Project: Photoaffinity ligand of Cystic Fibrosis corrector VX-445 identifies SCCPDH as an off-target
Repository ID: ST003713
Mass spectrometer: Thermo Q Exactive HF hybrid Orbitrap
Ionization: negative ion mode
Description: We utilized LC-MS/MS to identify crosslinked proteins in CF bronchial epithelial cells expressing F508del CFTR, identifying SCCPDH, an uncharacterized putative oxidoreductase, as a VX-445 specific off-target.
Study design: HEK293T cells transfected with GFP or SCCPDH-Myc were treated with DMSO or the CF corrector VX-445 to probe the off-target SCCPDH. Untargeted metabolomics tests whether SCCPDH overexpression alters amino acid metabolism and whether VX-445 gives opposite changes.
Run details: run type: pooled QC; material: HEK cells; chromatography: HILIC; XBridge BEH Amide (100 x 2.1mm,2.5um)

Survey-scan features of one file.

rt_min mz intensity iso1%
2.91 467.034 1.9e4 -
2.91 511.003 1.9e4 -
2.91 170.833 1.8e4 -
2.92 83.025 4.1e4 -
2.92 200.998 3.0e4 -
2.92 315.008 2.8e4 -
2.92 145.050 2.5e4 -
2.92 116.025 1.9e4 -
2.92 236.999 1.6e4 -
2.92 393.018 2.5e4 -
2.92 533.044 1.7e4 -
2.92 457.012 1.7e4 -
2.92 180.917 2.8e4 -
2.92 463.003 2.5e4 -
2.93 264.991 2.7e4 -
2.93 469.012 2.1e4 -
2.94 312.993 2.1e4 -
2.95 106.041 7.5e4 -
2.95 235.000 1.7e4 -
2.96 228.966 7.2e4 -
2.96 282.954 2.9e4 -
2.96 337.009 5.1e4 -
2.97 210.999 1.7e4 -
2.98 89.028 8.1e4 -
2.98 146.982 5.4e4 -
2.98 535.022 1.8e4 -
2.99 106.040 1.6e5 -
2.99 89.026 1.3e5 -
2.99 89.030 1.8e4 -
3.01 549.019 1.7e4 -
3.02 89.232 1.6e4 -
3.02 224.079 2.4e4 -
3.03 106.041 8.3e4 -
3.03 135.050 3.5e4 -
3.03 189.033 5.3e4 -
3.03 211.000 1.9e4 -
3.04 162.022 2.4e4 -
3.05 381.039 3.0e4 -
3.05 267.008 1.7e4 -
3.06 132.867 1.7e5 -
